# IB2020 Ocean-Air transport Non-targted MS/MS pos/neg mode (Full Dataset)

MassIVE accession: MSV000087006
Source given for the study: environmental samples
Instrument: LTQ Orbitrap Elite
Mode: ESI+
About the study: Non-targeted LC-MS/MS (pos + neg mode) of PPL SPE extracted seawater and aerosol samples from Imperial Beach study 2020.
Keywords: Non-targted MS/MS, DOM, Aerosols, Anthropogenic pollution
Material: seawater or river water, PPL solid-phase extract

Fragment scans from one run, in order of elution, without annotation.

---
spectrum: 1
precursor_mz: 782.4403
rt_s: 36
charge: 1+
peak_mz: [80.947, 82.944, 196.864, 198.861, 200.858, 254.822, 256.819, 258.816, 312.780, 314.777, 316.774, 370.739, 372.736, 374.732, 376.726, 430.694, 432.691, 434.686]
y: [26, 8, 24, 28, 6, 59, 100, 36, 14, 34, 19, 8, 31, 25, 4, 12, 14, 4]

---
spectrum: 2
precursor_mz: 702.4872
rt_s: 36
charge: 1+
peak_mz: [80.947, 82.944, 156.953, 196.864, 198.861, 200.858, 214.912, 234.824, 254.821, 256.819, 258.816, 274.867, 290.786, 290.917, 292.783, 294.780, 350.741, 352.738]
y: [77, 28, 24, 20, 36, 13, 14, 16, 20, 48, 33, 14, 30, 39, 100, 70, 34, 33]

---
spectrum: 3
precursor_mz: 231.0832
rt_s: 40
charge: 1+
peak_mz: [72.081, 80.948, 146.080, 171.115, 185.095, 185.133, 189.091, 189.128, 199.056, 203.106, 213.091, 213.128, 231.082]
y: [1, 1, 1, 1, 1, 1, 1, 1, 1, 1, 1, 1, 100]

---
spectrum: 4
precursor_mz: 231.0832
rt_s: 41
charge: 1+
peak_mz: [80.947, 137.059, 146.080, 171.115, 172.096, 185.095, 185.131, 189.089, 189.125, 197.990, 199.057, 203.104, 203.141, 213.089, 213.125, 231.083]
y: [1, 1, 2, 1, 1, 1, 1, 1, 1, 1, 1, 1, 1, 1, 1, 100]

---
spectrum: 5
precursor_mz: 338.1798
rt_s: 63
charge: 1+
peak_mz: [74.059, 98.059, 102.054, 116.070, 118.085, 130.085, 142.085, 144.101, 146.080, 160.096, 174.111, 204.122, 274.127, 288.142, 306.153, 320.070, 320.118, 320.168]
y: [6, 7, 5, 5, 27, 13, 9, 12, 7, 86, 9, 8, 8, 18, 100, 5, 7, 19]

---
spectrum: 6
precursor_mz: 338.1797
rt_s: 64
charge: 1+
peak_mz: [74.059, 88.075, 98.059, 116.070, 118.085, 130.085, 142.085, 144.101, 146.081, 160.096, 174.111, 204.122, 270.132, 288.142, 306.153, 320.117, 320.169, 338.181]
y: [8, 5, 8, 6, 28, 19, 10, 11, 5, 100, 8, 6, 6, 16, 82, 6, 19, 52]

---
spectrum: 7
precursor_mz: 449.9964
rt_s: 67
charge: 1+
peak_mz: [59.060, 171.075, 188.069, 193.054, 220.041, 221.049, 237.043, 264.031, 265.039, 432.132, 449.996]
y: [24, 2, 5, 3, 6, 57, 2, 8, 100, 3, 24]

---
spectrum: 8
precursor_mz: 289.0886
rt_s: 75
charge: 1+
peak_mz: [247.128, 257.111, 261.122, 271.069, 271.106, 271.130, 271.168, 289.087]
y: [1, 1, 1, 1, 1, 1, 1, 100]

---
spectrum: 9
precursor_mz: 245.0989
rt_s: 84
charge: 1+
peak_mz: [130.086, 138.054, 140.106, 144.064, 185.093, 185.132, 199.074, 199.110, 203.081, 203.103, 213.071, 217.096, 227.102, 227.142, 245.098]
y: [1, 1, 1, 1, 1, 1, 1, 1, 1, 1, 1, 1, 2, 1, 100]

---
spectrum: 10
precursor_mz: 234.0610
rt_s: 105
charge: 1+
peak_mz: [188.105, 206.080, 206.116, 216.099, 234.060]
y: [1, 1, 1, 1, 100]

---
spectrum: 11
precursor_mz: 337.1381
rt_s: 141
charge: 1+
peak_mz: [241.069, 259.108, 274.105, 275.139, 277.118, 287.100, 291.098, 291.134, 293.149, 301.116, 305.113, 309.110, 309.145, 319.092, 319.128, 319.165, 320.108, 337.139]
y: [2, 1, 2, 2, 3, 2, 2, 5, 2, 2, 6, 1, 2, 4, 18, 3, 3, 100]

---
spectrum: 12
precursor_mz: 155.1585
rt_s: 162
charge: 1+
peak_mz: [91.053, 92.060, 121.097, 155.158]
y: [17, 28, 74, 100]

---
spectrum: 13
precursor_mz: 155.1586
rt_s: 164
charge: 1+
peak_mz: [91.053, 92.060, 93.066, 121.097, 155.158]
y: [17, 30, 2, 74, 100]

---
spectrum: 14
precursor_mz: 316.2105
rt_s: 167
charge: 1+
peak_mz: [62.059, 102.091, 103.094, 115.038, 123.116, 124.119, 128.106, 133.049, 184.169, 316.212]
y: [2, 96, 5, 4, 30, 3, 4, 3, 4, 100]

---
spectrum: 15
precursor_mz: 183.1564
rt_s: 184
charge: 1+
peak_mz: [165.145, 183.156]
y: [100, 8]

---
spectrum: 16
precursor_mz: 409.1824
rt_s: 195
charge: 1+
peak_mz: [331.128, 335.124, 345.144, 347.156, 349.139, 349.182, 350.186, 351.188, 359.123, 363.161, 365.125, 365.170, 373.139, 377.134, 377.173, 391.149, 391.193, 392.132]
y: [33, 21, 19, 15, 40, 17, 39, 19, 30, 26, 14, 17, 30, 62, 27, 100, 39, 15]

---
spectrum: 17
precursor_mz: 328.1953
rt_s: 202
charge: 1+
peak_mz: [61.996, 91.938, 101.038, 112.909, 158.172, 183.114, 254.137, 265.899]
y: [45, 50, 50, 49, 51, 51, 100, 53]

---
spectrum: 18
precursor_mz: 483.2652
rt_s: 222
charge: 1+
peak_mz: [131.117, 180.063, 240.013, 247.092, 293.148, 346.184, 375.149, 391.113, 401.691, 419.144, 423.130, 433.157, 437.151, 439.198, 451.163, 465.131, 465.186, 483.259]
y: [1, 1, 1, 1, 1, 1, 1, 1, 1, 1, 1, 1, 2, 1, 2, 2, 4, 100]

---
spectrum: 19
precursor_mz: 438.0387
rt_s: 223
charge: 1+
peak_mz: [419.179]
y: [100]

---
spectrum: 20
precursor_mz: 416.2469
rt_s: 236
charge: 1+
peak_mz: [89.059, 117.054, 133.085, 161.080]
y: [31, 100, 41, 18]

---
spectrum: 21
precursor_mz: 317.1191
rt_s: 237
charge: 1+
peak_mz: [317.119, 317.151]
y: [100, 12]

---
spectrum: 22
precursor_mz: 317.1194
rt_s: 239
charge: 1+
peak_mz: [317.117, 317.152]
y: [100, 25]

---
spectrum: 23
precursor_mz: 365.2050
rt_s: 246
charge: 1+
peak_mz: [171.170, 254.100, 259.106, 277.116, 287.101, 291.131, 301.116, 304.117, 305.110, 305.147, 319.128, 333.144, 333.182, 337.137, 347.120, 347.159, 347.198, 365.206]
y: [1, 1, 3, 4, 1, 1, 2, 1, 2, 1, 3, 1, 1, 4, 2, 1, 1, 100]

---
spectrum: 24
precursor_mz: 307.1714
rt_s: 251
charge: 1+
peak_mz: [185.135, 186.139, 307.171]
y: [100, 8, 74]

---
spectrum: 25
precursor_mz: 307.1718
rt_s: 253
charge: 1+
peak_mz: [185.135, 186.139, 307.171]
y: [100, 8, 83]

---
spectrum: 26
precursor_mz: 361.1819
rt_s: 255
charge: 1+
peak_mz: [361.146, 361.181]
y: [100, 33]

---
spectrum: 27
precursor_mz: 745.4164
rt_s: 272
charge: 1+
peak_mz: [745.413]
y: [100]

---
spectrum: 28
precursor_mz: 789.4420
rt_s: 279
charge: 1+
peak_mz: [789.440]
y: [100]

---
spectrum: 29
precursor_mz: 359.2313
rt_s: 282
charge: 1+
peak_mz: [107.084, 122.095, 133.100, 135.080, 136.111, 149.095, 161.095, 164.106, 176.106, 196.131, 205.132, 251.137, 299.136, 312.193, 327.130, 341.220, 342.203, 359.233]
y: [4, 3, 3, 9, 4, 5, 7, 6, 3, 4, 30, 3, 3, 4, 4, 5, 3, 100]

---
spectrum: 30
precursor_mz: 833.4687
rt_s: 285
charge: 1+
peak_mz: [833.464, 833.598, 833.661]
y: [100, 4, 3]

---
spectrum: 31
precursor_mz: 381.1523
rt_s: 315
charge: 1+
peak_mz: [164.069, 166.084, 189.089, 229.120, 243.099, 245.114, 257.113, 261.108, 285.109, 289.099, 303.120, 321.136, 331.110, 335.151, 349.120, 349.246, 363.138, 381.148]
y: [5, 3, 3, 3, 3, 4, 4, 4, 5, 4, 6, 6, 4, 4, 17, 5, 8, 100]

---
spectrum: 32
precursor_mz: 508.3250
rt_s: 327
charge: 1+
peak_mz: [110.095, 416.314, 434.323, 472.303, 490.312, 508.328]
y: [9, 2, 13, 10, 73, 100]

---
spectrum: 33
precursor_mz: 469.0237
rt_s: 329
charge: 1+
peak_mz: [81.033, 141.053, 220.953]
y: [31, 55, 100]

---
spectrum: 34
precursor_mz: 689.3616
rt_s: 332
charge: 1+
peak_mz: [176.106, 177.110, 206.116, 216.102, 234.110, 235.114, 293.150, 601.343, 602.346, 603.347, 689.359]
y: [49, 7, 6, 1, 5, 1, 1, 36, 19, 2, 100]

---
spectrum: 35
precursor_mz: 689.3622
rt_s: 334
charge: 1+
peak_mz: [176.105, 177.112, 206.116, 234.111, 601.343, 602.343, 689.359]
y: [36, 2, 4, 4, 32, 4, 100]

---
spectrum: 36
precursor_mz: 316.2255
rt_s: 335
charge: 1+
peak_mz: [229.181, 302.040, 316.225]
y: [1, 3, 100]

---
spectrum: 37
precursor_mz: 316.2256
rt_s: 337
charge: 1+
peak_mz: [229.181, 302.040, 316.225]
y: [1, 2, 100]

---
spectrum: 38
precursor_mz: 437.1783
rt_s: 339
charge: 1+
peak_mz: [147.080, 170.154, 191.105, 363.153, 375.175, 377.121, 377.174, 393.149, 393.188, 405.114, 405.157, 419.169, 420.166]
y: [43, 39, 36, 46, 55, 67, 48, 97, 39, 60, 100, 96, 51]

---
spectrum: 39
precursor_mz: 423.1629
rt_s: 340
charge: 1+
peak_mz: [227.106, 303.121, 317.140, 331.042, 331.118, 345.132, 345.171, 347.150, 349.136, 359.037, 363.141, 373.129, 377.162, 379.167, 391.132, 405.144, 405.194, 423.159]
y: [2, 3, 2, 5, 2, 2, 2, 3, 3, 5, 3, 3, 2, 3, 6, 4, 3, 100]

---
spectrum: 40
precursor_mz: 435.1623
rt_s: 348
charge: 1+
peak_mz: [131.117, 143.117, 243.135, 269.116, 329.137, 337.172, 343.120, 361.128, 371.182, 373.158, 375.145, 389.197, 391.131, 391.171, 403.135, 417.145, 417.198, 435.158]
y: [2, 2, 1, 2, 2, 2, 2, 1, 1, 2, 3, 1, 2, 3, 4, 4, 3, 100]

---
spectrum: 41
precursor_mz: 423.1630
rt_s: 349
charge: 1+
peak_mz: [285.109, 299.125, 303.118, 313.104, 317.135, 327.122, 345.129, 349.128, 361.158, 363.142, 377.157, 379.128, 379.168, 391.133, 391.179, 405.145, 405.190, 423.159]
y: [3, 4, 3, 3, 4, 3, 4, 2, 3, 6, 3, 3, 3, 6, 2, 6, 2, 100]

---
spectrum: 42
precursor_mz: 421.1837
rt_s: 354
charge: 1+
peak_mz: [297.112, 311.127, 315.158, 329.141, 343.116, 343.153, 345.131, 347.152, 361.125, 361.161, 371.146, 375.179, 377.152, 389.110, 389.164, 403.125, 403.173, 421.189]
y: [4, 4, 6, 6, 5, 8, 4, 5, 7, 7, 5, 4, 7, 7, 9, 5, 11, 100]

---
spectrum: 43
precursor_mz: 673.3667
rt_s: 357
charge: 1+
peak_mz: [176.106, 177.110, 206.116, 216.102, 234.111, 277.153, 585.349, 586.352, 673.365]
y: [46, 5, 7, 1, 6, 1, 35, 16, 100]

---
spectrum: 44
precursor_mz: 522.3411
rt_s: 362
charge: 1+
peak_mz: [110.096, 111.099, 250.179, 351.270, 416.314, 417.317, 434.324, 435.327, 436.330, 487.322, 504.330, 505.332, 506.333, 522.335]
y: [54, 14, 2, 2, 4, 17, 16, 78, 3, 15, 9, 100, 3, 62]

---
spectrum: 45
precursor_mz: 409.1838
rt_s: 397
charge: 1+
peak_mz: [229.122, 243.136, 253.121, 257.116, 271.130, 285.111, 289.104, 299.126, 303.158, 317.138, 331.153, 349.124, 349.166, 359.149, 377.116, 377.155, 391.173, 409.186]
y: [5, 5, 5, 5, 6, 5, 5, 10, 4, 7, 9, 6, 6, 6, 7, 10, 6, 100]

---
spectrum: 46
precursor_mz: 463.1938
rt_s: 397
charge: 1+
peak_mz: [217.091, 311.125, 325.141, 353.135, 357.130, 367.153, 371.147, 385.161, 401.192, 403.173, 413.156, 419.159, 419.202, 431.127, 431.169, 445.178, 445.220, 463.199]
y: [3, 3, 3, 3, 2, 3, 4, 3, 3, 4, 3, 4, 4, 3, 7, 4, 3, 100]

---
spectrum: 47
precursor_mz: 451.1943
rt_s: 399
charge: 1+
peak_mz: [281.118, 285.113, 299.127, 303.121, 313.142, 317.137, 341.137, 345.169, 359.147, 373.164, 389.192, 391.140, 391.176, 407.203, 415.171, 419.120, 419.169, 433.187]
y: [40, 49, 47, 40, 59, 52, 51, 42, 58, 47, 41, 47, 47, 43, 42, 79, 100, 41]

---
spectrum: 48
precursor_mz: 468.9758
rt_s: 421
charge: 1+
peak_mz: [169.012, 174.066, 175.074, 186.015, 300.970, 324.062, 326.949, 342.071, 468.974]
y: [5, 12, 5, 2, 1, 1, 1, 1, 100]

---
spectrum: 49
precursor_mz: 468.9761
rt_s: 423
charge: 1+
peak_mz: [169.012, 174.066, 175.074, 176.078, 186.015, 300.970, 324.061, 326.949, 342.071, 395.157, 468.975]
y: [5, 12, 5, 1, 2, 1, 1, 1, 1, 1, 100]

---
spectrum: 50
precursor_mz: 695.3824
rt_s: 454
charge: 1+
peak_mz: [121.064, 156.101, 157.104, 466.292, 595.410, 639.400, 641.402, 657.410]
y: [4, 100, 8, 3, 4, 5, 3, 5]

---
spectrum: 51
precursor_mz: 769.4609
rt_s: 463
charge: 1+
peak_mz: [149.995, 223.190, 377.972, 383.779, 418.513, 463.113, 484.832, 543.998, 554.312, 673.414, 691.428, 692.429, 709.436, 710.440, 739.508, 751.446, 752.437, 769.458]
y: [1, 1, 1, 1, 1, 1, 1, 1, 1, 2, 12, 8, 39, 32, 1, 7, 5, 100]

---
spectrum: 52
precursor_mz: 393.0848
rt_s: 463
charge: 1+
peak_mz: [83.046, 83.051, 163.014, 175.014, 218.128, 239.045, 255.135, 297.146, 301.141, 315.157, 333.166, 337.021, 343.153, 347.185, 361.162, 375.177, 383.997, 393.084]
y: [7, 4, 3, 3, 3, 4, 2, 3, 4, 4, 3, 100, 4, 2, 5, 3, 2, 59]

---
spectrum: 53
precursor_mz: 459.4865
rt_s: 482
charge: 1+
peak_mz: [230.246]
y: [100]

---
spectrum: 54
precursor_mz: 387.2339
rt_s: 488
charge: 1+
peak_mz: [115.084, 267.136, 268.262, 281.152, 284.257, 295.130, 295.166, 299.162, 309.147, 309.183, 327.158, 327.195, 341.210, 355.153, 355.190, 369.172, 369.200, 387.235]
y: [8, 5, 100, 5, 9, 5, 5, 5, 5, 5, 8, 6, 5, 9, 8, 6, 7, 100]

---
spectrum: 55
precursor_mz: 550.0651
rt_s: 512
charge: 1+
peak_mz: [126.127, 157.099, 184.072, 209.115, 253.855, 262.125, 381.153, 432.378, 490.564]
y: [100, 17, 18, 17, 18, 16, 61, 30, 16]

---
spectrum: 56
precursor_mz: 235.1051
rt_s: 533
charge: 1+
peak_mz: [111.053, 151.038, 152.041, 235.105]
y: [19, 48, 2, 100]

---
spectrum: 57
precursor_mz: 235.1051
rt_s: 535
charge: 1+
peak_mz: [111.053, 151.038, 152.041, 235.105]
y: [17, 45, 1, 100]

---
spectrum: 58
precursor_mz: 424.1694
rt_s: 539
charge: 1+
peak_mz: [54.963, 73.970, 97.100, 101.052, 105.887, 135.116, 137.000, 137.902, 161.096, 164.193, 226.877, 239.082, 282.121, 332.950, 365.017, 407.997, 408.999, 412.025]
y: [27, 30, 29, 31, 32, 36, 36, 31, 31, 48, 32, 51, 31, 35, 34, 100, 48, 55]

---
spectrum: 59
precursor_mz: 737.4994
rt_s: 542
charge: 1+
peak_mz: [737.497]
y: [100]

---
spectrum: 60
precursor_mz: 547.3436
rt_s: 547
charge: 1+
peak_mz: [83.048, 89.059, 107.085, 109.063, 109.100, 119.084, 121.100, 133.100, 135.116, 147.079, 151.074, 177.089, 184.072, 203.107, 247.131, 527.988, 529.247, 547.343]
y: [1, 1, 2, 2, 2, 1, 1, 1, 1, 1, 1, 1, 1, 1, 1, 1, 2, 100]

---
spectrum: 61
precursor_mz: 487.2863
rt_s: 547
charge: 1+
peak_mz: [89.059, 109.101, 123.116, 124.998, 133.085, 133.100, 135.079, 169.025, 175.148, 185.095, 187.111, 189.126, 229.122, 231.062, 319.115, 455.199, 479.993, 480.994]
y: [88, 47, 33, 77, 100, 40, 34, 59, 35, 33, 36, 33, 40, 39, 37, 38, 38, 36]

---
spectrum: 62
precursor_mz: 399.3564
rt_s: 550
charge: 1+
peak_mz: [396.087]
y: [100]

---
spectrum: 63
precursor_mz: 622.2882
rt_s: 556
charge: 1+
peak_mz: [156.101, 432.264, 450.274, 488.288, 506.299, 507.301, 524.310, 525.313, 530.240, 586.265, 604.276, 622.286]
y: [5, 5, 2, 6, 20, 2, 100, 13, 3, 5, 9, 34]

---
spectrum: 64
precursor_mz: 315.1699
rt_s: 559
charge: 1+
peak_mz: [114.960, 153.101, 154.107, 170.085, 181.086, 186.164, 283.111, 315.169]
y: [3, 3, 34, 65, 2, 3, 2, 100]

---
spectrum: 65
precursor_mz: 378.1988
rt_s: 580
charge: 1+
peak_mz: [59.963, 67.015, 95.003, 228.195, 285.952, 297.017, 300.810, 323.076, 325.031, 337.413, 350.180, 363.192, 364.029]
y: [64, 53, 60, 62, 57, 66, 97, 60, 58, 58, 59, 94, 100]

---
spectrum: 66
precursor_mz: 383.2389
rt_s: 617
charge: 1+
peak_mz: [95.085, 109.100, 123.116, 173.095, 269.189, 282.277, 301.252, 323.198, 323.234, 327.195, 351.231, 365.244, 383.238]
y: [1, 1, 1, 1, 1, 2, 1, 1, 1, 1, 1, 1, 100]

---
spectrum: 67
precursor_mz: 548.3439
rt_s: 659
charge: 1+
peak_mz: [95.085, 109.101, 112.000, 133.085, 139.111, 140.085, 153.892, 195.121, 195.836, 255.085, 272.805, 315.016, 389.119, 459.338, 462.227, 480.741, 530.003, 548.346]
y: [39, 42, 30, 54, 30, 40, 28, 60, 29, 30, 30, 29, 30, 30, 31, 29, 28, 100]

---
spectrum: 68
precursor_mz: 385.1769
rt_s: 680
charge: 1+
peak_mz: [219.173, 268.261, 301.156, 367.236, 385.177]
y: [1, 1, 1, 1, 100]

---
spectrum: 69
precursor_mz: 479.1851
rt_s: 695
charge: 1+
peak_mz: [191.035, 232.075, 246.089, 247.097, 260.105, 261.113, 274.120, 301.001, 315.159, 316.167, 325.037, 327.053, 339.053, 395.115, 451.162, 456.167, 474.178, 479.184]
y: [17, 16, 50, 19, 70, 29, 52, 15, 15, 28, 14, 17, 18, 20, 90, 29, 100, 20]

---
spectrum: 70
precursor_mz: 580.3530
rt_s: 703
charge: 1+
peak_mz: [57.996, 59.049, 70.919, 119.893, 142.052, 152.060, 173.151, 210.225, 326.120, 327.073, 329.086, 336.865, 397.153, 413.315, 450.902, 465.365, 467.231, 537.309]
y: [3, 4, 2, 3, 3, 2, 6, 4, 2, 9, 3, 2, 26, 5, 3, 3, 85, 100]

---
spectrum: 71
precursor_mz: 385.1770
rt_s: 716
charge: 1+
peak_mz: [385.176, 385.289]
y: [100, 11]

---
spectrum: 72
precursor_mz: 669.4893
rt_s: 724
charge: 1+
peak_mz: [66.063, 76.930, 116.919, 121.949, 185.027, 240.170, 273.985, 283.261, 284.265, 311.292, 312.296, 380.851, 402.831, 444.332, 597.051, 669.485]
y: [2, 3, 3, 3, 3, 3, 3, 100, 74, 80, 91, 3, 3, 3, 4, 38]

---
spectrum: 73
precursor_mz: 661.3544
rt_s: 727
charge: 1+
peak_mz: [64.968, 104.917, 105.063, 194.819, 215.935, 230.840, 266.892, 294.309, 371.913, 405.220, 435.280, 467.368, 479.273, 489.028, 489.351]
y: [15, 14, 17, 18, 15, 18, 16, 16, 18, 26, 76, 25, 17, 28, 100]

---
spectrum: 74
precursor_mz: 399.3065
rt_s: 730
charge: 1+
peak_mz: [199.072, 381.310, 399.306]
y: [1, 1, 100]
